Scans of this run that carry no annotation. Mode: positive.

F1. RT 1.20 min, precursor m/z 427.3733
strong (>30%): 101.0587 111.0429 129.0531
medium (5-30%): 147.0640 269.2076
weak (<5%): 168.0062 211.0475 221.1063 273.7583 280.7384 318.8466 404.9487

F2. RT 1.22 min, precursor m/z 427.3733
strong (>30%): 269.1422
medium (5-30%): 129.0734 287.1492
weak (<5%): 111.0042 141.1633 251.2762 353.1466 410.1531

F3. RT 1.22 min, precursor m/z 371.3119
strong (>30%): 101.0586 111.0428 129.0531
medium (5-30%): 147.0634 195.0334 285.0070 348.8998 361.9589
weak (<5%): 106.8794 138.9904 151.9681 216.0574 236.9985 288.1662 355.0663

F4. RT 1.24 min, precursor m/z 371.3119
strong (>30%): 241.0695 259.1076
medium (5-30%): 128.9574 146.9409 353.0835 354.2929 355.0365
weak (<5%): 111.0410 258.2968 310.9675 329.0022 329.9035 330.9780

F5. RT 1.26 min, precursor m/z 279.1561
strong (>30%): 205.0661
medium (5-30%): 148.9877 167.0911 237.9817 261.2656
weak (<5%): 123.1482 133.0824 161.1072 163.1092 181.0170 195.1447 203.9624 219.0431 233.2133 235.0731 243.2423 251.2790

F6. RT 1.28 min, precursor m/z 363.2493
strong (>30%): 247.0249
medium (5-30%): 98.9722 148.9790 265.1952 344.9606 345.9575
weak (<5%): 198.9549 245.1805 287.3594 299.9221 302.9423 304.0240 309.3595 314.7758 317.9712 318.7131 320.9304 321.8213 322.7521 336.8416

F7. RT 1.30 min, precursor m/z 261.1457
strong (>30%): 216.8938 219.8846 243.2232 244.2242
medium (5-30%): 121.1545 123.1473 135.0920 141.0508 160.0922 161.0522 163.1031 179.2323 185.1640 191.0428 199.0600 205.2041 217.9410 220.8448 230.9323 235.1576 250.1667 258.9195

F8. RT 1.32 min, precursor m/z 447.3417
strong (>30%): 358.8944 407.7835
medium (5-30%): 138.9913 149.0213 179.0332 181.0318 318.8514 356.8958 417.7792
weak (<5%): 126.9866 148.1438 150.8089 171.1478 208.2144 242.0161 257.9107 328.8404 348.8733

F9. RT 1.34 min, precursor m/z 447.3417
strong (>30%): 141.0592 289.1417 307.3065 431.0153
medium (5-30%): 85.0225 99.1200 148.9777 361.8057 362.7857 367.9551 387.0276 388.9665 403.0306 429.1070 429.9215
weak (<5%): 175.1320 267.7828 285.0012 290.8890 375.9787 383.9301 406.9073

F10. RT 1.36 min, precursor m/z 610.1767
strong (>30%): 355.0654
medium (5-30%): 149.0429 221.0813 239.0921 266.9963 281.0477 285.0059 299.0577 400.9796 415.0300 418.9902
weak (<5%): 126.9727 147.0633 167.0533 225.0398 227.9232 229.9204 260.8872 268.9786 318.8517 344.9704 373.0748

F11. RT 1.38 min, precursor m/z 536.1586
strong (>30%): 149.0431 281.0479 299.0581 415.0319
medium (5-30%): 167.0536 221.0814 223.0610 227.9226 326.9623 341.0140 344.9721 359.0240
weak (<5%): 147.0643 179.0353 225.0402 229.9202 239.0900 267.9639 269.9626 355.0661 407.7845 503.1026

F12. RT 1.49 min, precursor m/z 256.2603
strong (>30%): 220.2741 238.1993 239.1753
medium (5-30%): 149.0186 154.1684 157.1218 171.0921 174.1201 182.1204 185.1286 196.1807 197.1252 197.9265 202.1988 207.9606 213.9725 215.0570 215.8995 239.9314
weak (<5%): 200.0079 228.1874 229.0840

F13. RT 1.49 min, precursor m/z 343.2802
strong (>30%): 229.9205 320.8506
medium (5-30%): 231.9183 239.9152 240.2288 280.8072 316.8549 319.8547 326.8498 330.8454
weak (<5%): 105.0836 138.9910 158.9742 224.0303 262.8837 274.8436 288.9529 290.8048 302.8413 336.8654 343.2785

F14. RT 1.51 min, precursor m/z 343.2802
strong (>30%): 118.9992 230.9747 243.0274
medium (5-30%): 101.0153 167.9767 240.1866 241.0927 244.9996 262.9354 283.2354 299.0462 299.9015 301.9040 302.8591 325.2033 326.2133 327.0751
weak (<5%): 164.9205 281.2038 308.2122 316.8178 330.9436

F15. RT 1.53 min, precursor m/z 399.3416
strong (>30%): 111.0427 129.0530 199.0702 299.1580
medium (5-30%): 101.0585 101.0951 143.0087 255.1920 367.7413
weak (<5%): 98.9830 102.9402 106.8819 243.0982 322.9815 377.7349

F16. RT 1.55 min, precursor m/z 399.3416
strong (>30%): 255.1621 299.1415
medium (5-30%): 129.0039 199.1257 273.1926 381.2209 382.1389
weak (<5%): 111.1393 127.1021 237.1956 269.1829 287.1972 300.1775 336.0300 338.7165 340.0355 343.2724 354.9735 357.8139 358.8299 372.0808 375.9477

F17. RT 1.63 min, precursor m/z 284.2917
strong (>30%): 239.1435 266.1393 267.0969
medium (5-30%): 133.1064 152.0895 155.0848 207.0285 221.1584 223.0242 223.9003 225.0746 248.1781
weak (<5%): 138.0862 168.0384 172.8926 174.0498 182.1364 239.9778 241.0445 243.8503 253.9987 256.7477

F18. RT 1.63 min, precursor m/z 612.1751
strong (>30%): 221.0809 355.0661 356.0659 357.0636
medium (5-30%): 149.0428 222.0839 223.0793 227.2328 239.0922 281.0486 283.0466 285.0076 286.0073 287.0029 299.0578 301.0567 400.9768 402.9784 417.0292 420.9910 447.1435 564.0862

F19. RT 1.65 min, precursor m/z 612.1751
strong (>30%): 355.1479 356.0050 357.0394
medium (5-30%): 221.0352 223.1540 266.9810 282.9962 372.2947 373.1018 549.6353 571.8359 579.0986 593.8698 594.8912
weak (<5%): 222.1976 281.0180 281.9751 535.6912 551.8149 552.6494 568.7563 570.7486

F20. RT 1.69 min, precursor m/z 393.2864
strong (>30%): 149.0684 149.9961 151.0429 279.1601 280.1682 281.1861 375.0315
medium (5-30%): 222.9419 253.2113 261.0098 262.1544 291.2141 304.9060 305.9352 307.8881 331.0696 333.8521 334.9360 352.9405 366.0797 375.8860 376.7816

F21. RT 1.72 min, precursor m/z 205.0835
strong (>30%): 146.0332 161.0563 163.0353 205.0848
medium (5-30%): 121.0997 135.1152 138.9912 149.1309 152.0348 159.0442 159.1142 163.0025 163.1108 163.9655 164.0433 170.1845 181.8801 181.9519 184.0153 187.1097 187.9215 189.0626

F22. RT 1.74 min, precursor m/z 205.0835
strong (>30%): 149.0475 163.0215 163.8922 187.2089
medium (5-30%): 86.0734 96.9954 101.0178 107.0903 131.0271 144.8879 146.9247 177.0942 182.9081 183.8490
weak (<5%): 135.0187 137.1022

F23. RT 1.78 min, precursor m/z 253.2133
strong (>30%): 229.9208
medium (5-30%): 211.9102 239.9162 253.2128
weak (<5%): 92.0782 95.0845 109.1002 121.0994 123.1152 137.0937 137.1304 138.9909 140.9893 149.1300 165.1269 168.9809 171.8676 192.8561 223.2622 230.9241 235.1662 235.2037

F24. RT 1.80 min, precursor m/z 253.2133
strong (>30%): 235.1797
medium (5-30%): 155.1779 195.1238 197.0652 207.1734 211.1242 217.1550
weak (<5%): 99.0735 121.0969 139.1224 141.0310 146.1299 151.1013 157.1339 177.1094 180.0274 183.1263 193.1083 221.1010 223.1151 236.2091 236.8827

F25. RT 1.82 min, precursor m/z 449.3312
strong (>30%): 430.9424 431.9157
medium (5-30%): 85.1017 109.0962 305.1964 348.1819 359.0006 363.2217 364.0515 364.7630 375.1791 389.2329 390.0046 403.6741 405.0070 406.4911 407.8342 408.8372 414.0295 423.0376 430.1631 433.0677

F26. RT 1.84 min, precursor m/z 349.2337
strong (>30%): 149.0385 233.1078 247.1339 331.2617
medium (5-30%): 177.0672 195.1560 251.1791 264.9993 268.9373 286.0057 286.9465 287.8881 289.1186 292.8833 303.3321 304.8564 306.0088 307.8387 313.2114 314.2462 322.0986 332.0814

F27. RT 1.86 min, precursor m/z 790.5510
strong (>30%): 605.5414 763.7805
medium (5-30%): 434.8194 451.3775 508.5928 514.5529 564.7245 596.7296 606.3031 641.0583 688.9854 704.3969 705.8809 723.1727 727.5914 745.5646 746.7542 758.2175 772.8378
weak (<5%): 683.8311 753.9153

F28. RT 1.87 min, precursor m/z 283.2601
strong (>30%): 283.2594
medium (5-30%): 95.0845 97.1002 102.0904 107.0840 109.0998 111.0788 121.0998 123.1159 133.0842 135.1155 149.1314 172.9739 227.9222 247.1665 247.2376 248.2428 259.9679 265.2131 265.2502 266.2553 278.8105

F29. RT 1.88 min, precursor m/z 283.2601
strong (>30%): 265.1335
medium (5-30%): 177.1893 223.0706 247.2018 248.2183 253.3040 266.1582
weak (<5%): 123.0534 141.1422 167.1111 185.1824 197.1748 201.0973 209.0901 213.2572 219.1507 227.2030 229.2534 237.1779 239.1280 251.0720 255.1160

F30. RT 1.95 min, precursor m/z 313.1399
strong (>30%): 101.0588 111.0427 129.0531 183.0992 255.8861 271.1617 280.8086
medium (5-30%): 91.0532 95.0843 109.1000 115.9631 208.8817 267.8361 299.9079

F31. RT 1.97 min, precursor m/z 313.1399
strong (>30%): 205.1224 272.1426 295.3501
medium (5-30%): 157.0547 165.1209 183.0238 201.1354 209.0869 214.9634 223.0070 238.9896 241.0327 249.9616 251.0296 253.2384 255.8666 257.1887 269.1218 271.1274 277.1733 285.3505 296.2086

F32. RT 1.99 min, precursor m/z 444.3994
strong (>30%): 399.6823 425.9947 427.1700 428.9151
medium (5-30%): 149.0734 238.0558 242.0495 313.0543 331.2734 346.3594 359.0918 375.0023 381.0347 381.8905 384.7517 385.9084 400.8327 402.7371 408.9679 418.8907
weak (<5%): 326.3076 367.3952

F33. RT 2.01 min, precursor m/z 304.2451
strong (>30%): 286.0473 287.2030
medium (5-30%): 124.0996 183.1948 215.2529 224.0070 232.0198 241.1393 243.7975 246.0215 259.8682 263.0395 268.0262 276.2518
weak (<5%): 99.0339 113.1042 137.0376 164.9977 181.8681 216.8815 253.1876 283.7187

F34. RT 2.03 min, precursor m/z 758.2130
strong (>30%): 281.0251 429.1418 503.1016
medium (5-30%): 221.1436 341.1316 355.0602 415.0625 445.1192 606.8196 616.2142 674.5233 714.5110 731.9500 740.2532 741.0370
weak (<5%): 282.0382 371.1420 698.6257 717.1147 722.8845 724.5168 749.7837

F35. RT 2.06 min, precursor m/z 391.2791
strong (>30%): 148.9686 279.1055
medium (5-30%): 71.0877 113.0979 166.9531 260.9958
weak (<5%): 373.0329

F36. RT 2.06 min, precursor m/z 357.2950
strong (>30%): 115.0378 267.9647 316.8548
medium (5-30%): 227.9223 326.8500
weak (<5%): 133.0481 139.9020 236.8465 237.9200 243.0920 268.0814 275.1728 278.0420 287.0021 297.9786 298.8429 317.8566 339.8714 341.8720

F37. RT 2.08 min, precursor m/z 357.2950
strong (>30%): 114.9751 245.1173
medium (5-30%): 113.1000 132.9472 227.1454 315.7646 339.0090 340.0048
weak (<5%): 87.0903 226.2629 296.9324 301.3277 316.8738

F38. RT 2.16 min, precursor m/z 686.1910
strong (>30%): 429.1383 430.1315 431.0679
medium (5-30%): 221.1135 222.0731 341.1526 343.0946 355.1344 356.0811 357.1331 371.2094 491.1304 621.0222 624.3168 641.9923 643.9229 656.9640 659.7776 667.9795 669.0562
weak (<5%): 653.2057 660.8318

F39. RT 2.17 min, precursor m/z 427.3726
strong (>30%): 101.0587 111.0429 129.0532
medium (5-30%): 147.0636 269.2092
weak (<5%): 110.9519 117.9775 168.1464 217.8137 263.0921 309.3304 338.0900

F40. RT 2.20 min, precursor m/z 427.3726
strong (>30%): 269.1338
medium (5-30%): 129.0158 287.1362
weak (<5%): 111.0298 141.0397 251.2082 365.0110 366.8889 409.0933 410.1288

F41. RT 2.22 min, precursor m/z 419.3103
strong (>30%): 127.0233 275.0820 293.1144
medium (5-30%): 148.9668 400.9814 401.9428
weak (<5%): 71.1020 166.9806 265.3062 273.8502 359.0134 359.8121 360.8546 375.1912 378.1921 378.8553 384.1266 391.6765 392.8200 395.1351 411.4296 417.0749

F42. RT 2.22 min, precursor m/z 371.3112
strong (>30%): 101.0587 111.0429 129.0532
medium (5-30%): 138.9911 147.0634 195.0343 285.0076 361.9596
weak (<5%): 127.9748 147.0382 236.7500 299.7745 312.8481 322.6915 327.0029 329.0820 355.0652

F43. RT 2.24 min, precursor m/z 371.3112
strong (>30%): 259.2099
medium (5-30%): 128.9989 146.9952 241.2146 355.1059
weak (<5%): 111.1114 329.1077 353.0143 353.9873 355.9993

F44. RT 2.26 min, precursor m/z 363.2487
strong (>30%): 247.0118
medium (5-30%): 99.0338 149.0060 265.1806 344.8708 345.8706
weak (<5%): 165.0676 267.2740 283.0447 286.9534 299.7943 302.9688 317.0418 318.6873 320.7844

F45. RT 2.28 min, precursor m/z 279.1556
strong (>30%): 204.9745
medium (5-30%): 149.0045 166.9845 237.8494 261.1843
weak (<5%): 109.0164 162.9488 191.1049 193.1620 195.1126 203.1903 216.8155 223.1924 224.9789 234.9720 236.9382 238.8913 243.1295 251.0661 262.0219

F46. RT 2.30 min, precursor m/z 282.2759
strong (>30%): 247.1918 265.2414
medium (5-30%): 219.0229 226.2608 264.2300
weak (<5%): 81.0916 95.0609 114.1206 165.0618 167.1501 173.2143 177.1840 179.1474 191.0961 192.0737 209.0605 212.0282 223.0736 227.0423 246.2771 254.2494 267.8148

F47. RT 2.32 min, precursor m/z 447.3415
strong (>30%): 358.8957 407.7844
medium (5-30%): 149.0220 179.0333 316.8555 318.8520 356.8968 417.7790
weak (<5%): 162.8319 181.0308 253.7752 389.7746

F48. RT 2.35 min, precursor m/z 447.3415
strong (>30%): 141.0745 289.1043 307.2239 429.1808 431.0811
medium (5-30%): 85.0069 167.0063 266.9286 350.1665 362.8300 370.9296 387.0294 388.1747 405.8153 408.7763 429.9536
weak (<5%): 322.8515 361.8238 373.0276 384.8459 403.8390 410.8168

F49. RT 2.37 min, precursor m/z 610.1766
strong (>30%): 355.0654
medium (5-30%): 149.0428 221.0815 239.0919 281.0476 285.0063 299.0578 400.9794 415.0316
weak (<5%): 166.9013 167.0530 177.2229 225.0392 227.9239 238.9096 266.9961 341.8985 344.9717 399.0152 418.9916 489.0503 602.9197

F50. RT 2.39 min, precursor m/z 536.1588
strong (>30%): 149.0430 281.0477 299.0580 415.0317
medium (5-30%): 147.0635 167.0533 221.0814 223.0610 227.9224 239.0911 267.9649 326.9626 341.0136 344.9724 359.0235
weak (<5%): 225.0393 229.9194 269.9626 355.0649 447.8258 496.7155 503.1016

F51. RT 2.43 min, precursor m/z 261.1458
strong (>30%): 97.9410 151.0138 153.0021 154.9275 163.0139 192.0893 219.8948 237.9061

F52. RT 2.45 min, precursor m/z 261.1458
strong (>30%): 219.9813 243.1857
medium (5-30%): 135.0950 143.0777 147.0170 151.1154 174.0703 175.1058 197.2331 199.0048 201.9122 215.1168 217.9096 225.0828 233.0413 244.0791
weak (<5%): 219.1727

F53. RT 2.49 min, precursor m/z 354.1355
strong (>30%): 247.0394 337.0235
medium (5-30%): 130.9702 188.9735 265.0739
weak (<5%): 87.0536 103.0520 175.1302 310.0246 319.2302

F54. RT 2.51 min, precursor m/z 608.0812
strong (>30%): 203.9929 404.9991
medium (5-30%): 168.0148 186.0313 250.9291 509.9568 547.8030 589.6474 590.7274 591.4221 598.9244
weak (<5%): 143.9396 385.2871 471.8755 492.4128 515.3846 531.6844 535.0859 548.8375 551.2978 561.9591 578.4296

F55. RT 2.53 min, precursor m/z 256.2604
strong (>30%): 196.1094 214.8844 215.8724 239.2369
medium (5-30%): 84.9326 95.0978 116.1523 121.9736 128.1048 136.1240 137.0376 138.1588 152.1940 153.0475 157.1676 158.1978 169.1757 173.1852 203.2204 214.1136 227.1173 228.0925

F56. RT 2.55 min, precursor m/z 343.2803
strong (>30%): 119.0018 231.0513 240.2716 243.1033 325.0909
medium (5-30%): 101.0915 244.9617 253.0334 265.2659 269.1701 274.0256 281.3486 283.0607 284.1169 287.1256 299.2562 301.8557 307.0683 326.2231
weak (<5%): 162.9826 271.0627 334.8311

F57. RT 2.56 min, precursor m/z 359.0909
strong (>30%): 215.1227 243.1172
medium (5-30%): 139.0713 197.1123 225.1070 287.1063 359.0911
weak (<5%): 131.0324 155.0661 157.0824 183.0604 185.0746 198.0501 199.1274 269.0966 271.1112 315.1013

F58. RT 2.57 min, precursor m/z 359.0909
strong (>30%): 243.0727 271.0905 287.0772 315.0709
medium (5-30%): 198.0432 225.1138 341.1176 342.1466
weak (<5%): 197.0980 213.0773 215.1512 229.1971 247.1914 256.2505 269.2410 281.0389 299.0431 313.0425 315.9993 331.1437 340.1904 351.0550

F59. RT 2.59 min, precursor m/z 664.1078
strong (>30%): 524.0965 542.0505
medium (5-30%): 607.5381 608.4680
weak (<5%): 232.1849 455.3614 461.0061 498.3048 542.8875 551.6407 565.5944 592.1840 603.7692 604.4761 606.5715 614.4178 628.1366 629.2120 645.4490 646.2097 647.1511 655.1903

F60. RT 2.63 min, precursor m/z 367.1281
strong (>30%): 159.9763
medium (5-30%): 208.0487 232.0056 335.0584
weak (<5%): 114.0215 308.9861 340.0403 349.1204

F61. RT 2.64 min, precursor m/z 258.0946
strong (>30%): 104.1186
medium (5-30%): 132.9538 179.0423 223.0749 240.1023
weak (<5%): 241.2472

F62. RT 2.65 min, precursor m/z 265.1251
strong (>30%): 131.0324
medium (5-30%): 105.0323 130.0484 222.9739 223.9747 241.9845 251.9793
weak (<5%): 91.0533 95.0849 109.1004 117.0899 121.1000 129.0645 136.0741 147.0741 167.0906 205.1189 219.0787 219.1341 237.0881 247.0740 247.2377

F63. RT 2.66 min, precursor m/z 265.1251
strong (>30%): 130.9435 247.0482
medium (5-30%): 117.0124 188.9842 207.0226 247.9843
weak (<5%): 59.0861 130.1597 175.1573 177.1483 205.1467 206.1293 208.9996 219.1931 229.1003 237.2127

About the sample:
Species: Homo sapiens
MS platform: LTQ Orbitrap Velos
Study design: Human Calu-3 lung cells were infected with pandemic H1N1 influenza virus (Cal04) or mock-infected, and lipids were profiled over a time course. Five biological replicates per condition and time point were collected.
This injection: material: cultured lung cells, lipid extract; treatment: pandemic H1N1 influenza virus (Cal04); strain: Calu-3; extract: MPLEx chloroform/methanol, organic phase (lipids); time: 36 h; method: lipidomics LC-MS/MS, positive mode, C18 column, LTQ Orbitrap Velos
Study: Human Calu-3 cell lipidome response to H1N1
